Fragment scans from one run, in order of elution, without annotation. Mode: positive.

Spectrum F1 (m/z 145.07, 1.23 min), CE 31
above 60% of base peak at m/z 85.10.
25-60% at m/z 127.22.
5-25% at m/z 86.14 / 126.61.
below 5% at m/z 99.16 / 103.20.

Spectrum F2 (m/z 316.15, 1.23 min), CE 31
above 60% of base peak at m/z 137.07 / 154.05.
5-25% at m/z 298.11.
below 5% at m/z 119.08.

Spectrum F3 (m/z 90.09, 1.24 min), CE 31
above 60% of base peak at m/z 72.08.
25-60% at m/z 61.42 / 62.07.
below 5% at m/z 57.27 / 60.15 / 60.78 / 73.17.

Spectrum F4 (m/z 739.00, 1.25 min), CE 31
above 60% of base peak at m/z 721.44.
25-60% at m/z 308.74 / 324.74 / 414.84 / 477.24 / 486.17 / 536.88 / 577.47.
5-25% at m/z 498.85 / 657.83 / 722.27.

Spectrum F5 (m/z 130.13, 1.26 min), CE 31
above 60% of base peak at m/z 84.09.
below 5% at m/z 102.17.

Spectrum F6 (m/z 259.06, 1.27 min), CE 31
above 60% of base peak at m/z 127.08.
25-60% at m/z 110.11 / 130.07.
5-25% at m/z 241.10 / 242.14.
below 5% at m/z 169.11 / 205.13 / 223.10.

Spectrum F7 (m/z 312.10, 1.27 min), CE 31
above 60% of base peak at m/z 294.12.
5-25% at m/z 276.23.

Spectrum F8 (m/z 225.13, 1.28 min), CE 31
above 60% of base peak at m/z 208.05.

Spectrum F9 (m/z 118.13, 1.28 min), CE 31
above 60% of base peak at m/z 72.16.

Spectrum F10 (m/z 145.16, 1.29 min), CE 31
above 60% of base peak at m/z 85.12.
25-60% at m/z 127.08.
5-25% at m/z 86.21.
below 5% at m/z 99.12 / 103.18.

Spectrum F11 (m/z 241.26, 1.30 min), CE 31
above 60% of base peak at m/z 196.07.
25-60% at m/z 128.10.
5-25% at m/z 84.12 / 144.12 / 168.16 / 197.13 / 213.16 / 223.16 / 241.22.
below 5% at m/z 85.23 / 98.20 / 126.10 / 158.18 / 222.10 / 224.09.

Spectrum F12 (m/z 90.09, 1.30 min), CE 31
above 60% of base peak at m/z 72.08.
25-60% at m/z 61.44 / 62.09.
5-25% at m/z 60.48 / 73.11.
below 5% at m/z 90.19.

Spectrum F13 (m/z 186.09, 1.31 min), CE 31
above 60% of base peak at m/z 169.09.
5-25% at m/z 140.15 / 168.10.

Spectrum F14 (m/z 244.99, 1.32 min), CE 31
above 60% of base peak at m/z 113.03.

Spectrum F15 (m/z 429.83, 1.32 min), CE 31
above 60% of base peak at m/z 186.17 / 341.16.
5-25% at m/z 152.18 / 161.98 / 169.18 / 245.15 / 294.08 / 325.26 / 330.76 / 342.16 / 353.18 / 354.13 / 370.16 / 371.12 / 385.43 / 386.33 / 412.26 / 413.21.

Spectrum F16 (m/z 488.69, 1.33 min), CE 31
above 60% of base peak at m/z 164.06.
25-60% at m/z 244.99 / 326.19.
5-25% at m/z 165.10 / 469.94 / 471.21.
below 5% at m/z 327.14 / 355.19 / 366.99 / 389.29 / 442.89 / 444.07 / 445.25.

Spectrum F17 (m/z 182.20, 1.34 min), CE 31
above 60% of base peak at m/z 165.01.
5-25% at m/z 134.13 / 136.10 / 163.07.
below 5% at m/z 133.16 / 135.32 / 138.17.

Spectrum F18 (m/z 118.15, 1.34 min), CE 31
above 60% of base peak at m/z 72.13 / 100.05.
below 5% at m/z 58.16 / 76.12.

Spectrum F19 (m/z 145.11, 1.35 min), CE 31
above 60% of base peak at m/z 85.13.
25-60% at m/z 127.06.
5-25% at m/z 86.09 / 103.08.
below 5% at m/z 99.11.

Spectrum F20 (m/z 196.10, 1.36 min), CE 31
above 60% of base peak at m/z 178.03.
25-60% at m/z 196.03.
5-25% at m/z 179.11.
below 5% at m/z 164.07.

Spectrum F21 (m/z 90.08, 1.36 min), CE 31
above 60% of base peak at m/z 72.06.
25-60% at m/z 62.07.
5-25% at m/z 61.37 / 73.14.
below 5% at m/z 60.61 / 90.20.

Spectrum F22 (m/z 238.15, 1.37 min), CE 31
above 60% of base peak at m/z 220.11.
25-60% at m/z 194.06.
5-25% at m/z 192.12 / 221.20.
below 5% at m/z 178.11 / 195.11 / 202.09.

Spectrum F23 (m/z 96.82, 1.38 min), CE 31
above 60% of base peak at m/z 69.18.
25-60% at m/z 55.21 / 79.10.
5-25% at m/z 67.12 / 97.13.

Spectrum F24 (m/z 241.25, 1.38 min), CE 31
above 60% of base peak at m/z 196.08.
25-60% at m/z 128.20.
5-25% at m/z 84.19 / 144.09 / 197.13 / 213.14 / 222.09 / 241.27.
below 5% at m/z 98.25 / 126.15 / 129.22 / 158.18 / 168.18 / 194.01 / 220.15 / 223.15.

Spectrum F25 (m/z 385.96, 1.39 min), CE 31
above 60% of base peak at m/z 250.02.
5-25% at m/z 134.14.
below 5% at m/z 232.03.

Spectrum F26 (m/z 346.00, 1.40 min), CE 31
above 60% of base peak at m/z 152.09.

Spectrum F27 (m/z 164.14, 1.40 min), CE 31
above 60% of base peak at m/z 107.08 / 131.93 / 133.96.
25-60% at m/z 118.10 / 137.15 / 146.12.
5-25% at m/z 89.13 / 101.14 / 108.17 / 117.07 / 119.05 / 121.13 / 135.13 / 145.04 / 147.07 / 149.08 / 149.89 / 164.10.

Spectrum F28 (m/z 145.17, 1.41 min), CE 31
above 60% of base peak at m/z 85.11.
25-60% at m/z 127.07.
5-25% at m/z 86.09.
below 5% at m/z 103.15.

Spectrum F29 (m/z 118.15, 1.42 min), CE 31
above 60% of base peak at m/z 72.18.

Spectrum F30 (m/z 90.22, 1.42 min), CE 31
above 60% of base peak at m/z 62.06 / 72.12.
25-60% at m/z 61.27.
5-25% at m/z 73.13.

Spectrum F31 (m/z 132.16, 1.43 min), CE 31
above 60% of base peak at m/z 86.13.

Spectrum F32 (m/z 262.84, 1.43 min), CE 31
above 60% of base peak at m/z 132.18.
5-25% at m/z 86.12 / 173.10 / 187.00 / 230.89.
below 5% at m/z 131.26 / 217.10 / 245.12 / 248.92.

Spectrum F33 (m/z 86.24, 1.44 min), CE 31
above 60% of base peak at m/z 69.16.

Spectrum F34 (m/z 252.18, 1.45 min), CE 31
above 60% of base peak at m/z 234.07.
25-60% at m/z 136.08 / 162.11 / 206.06.
5-25% at m/z 188.12 / 192.08 / 207.15 / 235.09.
below 5% at m/z 137.11 / 163.21.

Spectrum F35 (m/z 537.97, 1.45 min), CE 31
above 60% of base peak at m/z 245.00.
25-60% at m/z 406.77.
5-25% at m/z 528.99.
below 5% at m/z 405.46.

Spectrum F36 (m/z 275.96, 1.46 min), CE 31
above 60% of base peak at m/z 258.11.
25-60% at m/z 145.12.

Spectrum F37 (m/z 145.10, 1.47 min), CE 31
above 60% of base peak at m/z 85.13.
25-60% at m/z 127.07.
5-25% at m/z 86.16.
below 5% at m/z 99.08 / 103.20.

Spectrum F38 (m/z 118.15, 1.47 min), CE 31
above 60% of base peak at m/z 72.11.

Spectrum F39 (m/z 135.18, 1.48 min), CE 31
above 60% of base peak at m/z 89.14.

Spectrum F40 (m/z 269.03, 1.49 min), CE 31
above 60% of base peak at m/z 137.17.

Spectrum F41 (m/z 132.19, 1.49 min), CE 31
above 60% of base peak at m/z 86.27.

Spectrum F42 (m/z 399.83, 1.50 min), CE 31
above 60% of base peak at m/z 268.15.
25-60% at m/z 327.04 / 339.39 / 367.98 / 381.31 / 382.07.
5-25% at m/z 166.03 / 235.23 / 236.96 / 268.97 / 272.24 / 328.23 / 332.29 / 352.16 / 371.12 / 373.64 / 383.13 / 384.45.

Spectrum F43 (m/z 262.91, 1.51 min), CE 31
above 60% of base peak at m/z 132.18.
25-60% at m/z 204.12 / 230.86.
5-25% at m/z 131.04 / 148.17 / 152.17 / 173.01 / 187.11 / 202.28 / 205.16 / 216.10 / 217.01 / 217.95 / 221.16 / 234.22 / 235.19 / 243.97 / 245.02.

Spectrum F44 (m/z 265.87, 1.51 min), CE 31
above 60% of base peak at m/z 190.99.
25-60% at m/z 132.10 / 247.09 / 250.98.
5-25% at m/z 131.06 / 135.17 / 180.23 / 192.12 / 219.06 / 220.15 / 221.15 / 234.06 / 236.96 / 248.13 / 249.02 / 257.16.
below 5% at m/z 150.20 / 223.18.

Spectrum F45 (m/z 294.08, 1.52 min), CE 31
above 60% of base peak at m/z 276.21.

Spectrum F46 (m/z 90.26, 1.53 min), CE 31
above 60% of base peak at m/z 72.18.
25-60% at m/z 62.00.

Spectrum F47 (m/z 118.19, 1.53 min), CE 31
above 60% of base peak at m/z 72.18.

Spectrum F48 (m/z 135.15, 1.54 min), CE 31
above 60% of base peak at m/z 89.14.
below 5% at m/z 86.18.

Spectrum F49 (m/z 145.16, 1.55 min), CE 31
above 60% of base peak at m/z 85.14.
25-60% at m/z 127.05.
5-25% at m/z 86.12 / 103.16.
below 5% at m/z 99.09.

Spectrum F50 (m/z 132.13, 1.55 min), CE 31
above 60% of base peak at m/z 86.26.

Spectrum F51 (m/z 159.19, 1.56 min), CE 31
above 60% of base peak at m/z 99.15 / 100.10.
5-25% at m/z 117.18 / 141.02.

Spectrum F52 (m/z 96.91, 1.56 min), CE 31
above 60% of base peak at m/z 69.23.
25-60% at m/z 55.26 / 68.38 / 79.16 / 97.09.
5-25% at m/z 60.10 / 69.89.

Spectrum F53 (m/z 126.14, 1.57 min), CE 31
above 60% of base peak at m/z 109.05.

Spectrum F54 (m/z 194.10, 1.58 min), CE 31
above 60% of base peak at m/z 152.11.

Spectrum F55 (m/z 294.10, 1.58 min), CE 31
above 60% of base peak at m/z 276.19.

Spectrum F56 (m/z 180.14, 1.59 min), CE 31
above 60% of base peak at m/z 137.10.
25-60% at m/z 135.05 / 138.19 / 162.17 / 163.13 / 180.10.
5-25% at m/z 110.10 / 133.22 / 134.19 / 150.96 / 151.98 / 165.10.
below 5% at m/z 102.15 / 132.14 / 145.18 / 149.19 / 161.45 / 172.42.

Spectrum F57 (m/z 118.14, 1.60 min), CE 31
above 60% of base peak at m/z 72.27.

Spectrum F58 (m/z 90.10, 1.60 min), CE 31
above 60% of base peak at m/z 62.04 / 72.05.
5-25% at m/z 61.20 / 73.26 / 90.21.

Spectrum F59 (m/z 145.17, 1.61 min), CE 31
above 60% of base peak at m/z 85.14.
25-60% at m/z 127.04.
5-25% at m/z 86.10.
below 5% at m/z 99.17 / 103.21.

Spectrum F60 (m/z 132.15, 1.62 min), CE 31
above 60% of base peak at m/z 86.18.

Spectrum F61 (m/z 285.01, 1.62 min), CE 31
above 60% of base peak at m/z 153.07.

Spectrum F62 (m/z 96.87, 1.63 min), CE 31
above 60% of base peak at m/z 69.15.
25-60% at m/z 79.09.
5-25% at m/z 55.22 / 68.31 / 97.21.
below 5% at m/z 56.15.

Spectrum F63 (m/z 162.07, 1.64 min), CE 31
above 60% of base peak at m/z 144.02.
25-60% at m/z 116.17.
5-25% at m/z 90.10.

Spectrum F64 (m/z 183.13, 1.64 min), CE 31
above 60% of base peak at m/z 155.07.
5-25% at m/z 156.16.
below 5% at m/z 126.09 / 134.16 / 135.14 / 136.14 / 152.11 / 165.08 / 183.12.

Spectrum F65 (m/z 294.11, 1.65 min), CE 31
above 60% of base peak at m/z 276.15.
5-25% at m/z 210.21.
below 5% at m/z 275.21.

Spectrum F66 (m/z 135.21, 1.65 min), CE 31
above 60% of base peak at m/z 89.15.

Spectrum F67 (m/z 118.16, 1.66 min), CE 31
above 60% of base peak at m/z 72.13.

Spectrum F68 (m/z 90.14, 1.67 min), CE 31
above 60% of base peak at m/z 62.07 / 72.06.
25-60% at m/z 61.21.
below 5% at m/z 57.29 / 73.13 / 90.26.

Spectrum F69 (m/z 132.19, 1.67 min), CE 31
above 60% of base peak at m/z 86.12.

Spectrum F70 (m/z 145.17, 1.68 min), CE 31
above 60% of base peak at m/z 85.14.
25-60% at m/z 127.07.
5-25% at m/z 86.17.
below 5% at m/z 99.13 / 103.10.

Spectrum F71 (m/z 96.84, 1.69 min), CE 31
above 60% of base peak at m/z 69.07 / 79.06.
25-60% at m/z 55.24.
5-25% at m/z 68.06 / 96.86.
below 5% at m/z 66.75.

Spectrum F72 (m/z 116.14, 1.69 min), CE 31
above 60% of base peak at m/z 70.11.
5-25% at m/z 84.07.
below 5% at m/z 87.10 / 97.07.

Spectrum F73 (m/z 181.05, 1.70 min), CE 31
above 60% of base peak at m/z 133.07 / 134.12.
25-60% at m/z 135.11.
5-25% at m/z 138.16 / 149.07 / 152.10 / 162.06 / 163.05 / 164.05.
below 5% at m/z 121.06 / 123.14 / 136.17 / 139.18 / 153.14 / 160.98.

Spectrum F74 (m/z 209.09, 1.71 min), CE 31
above 60% of base peak at m/z 192.08.

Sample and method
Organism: Rattus norvegicus
Acquired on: Thermo Q Exactive Orbitrap
Study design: Study of cerebral metabolite pools in rat brain after acute cocaine injection and after withdrawal following repeated cocaine, compared with controls.
Material: brain tissue
Method: positive mode, reversed phase C18-PFP
Sample: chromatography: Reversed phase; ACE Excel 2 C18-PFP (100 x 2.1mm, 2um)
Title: Cocaine administration and withdrawal
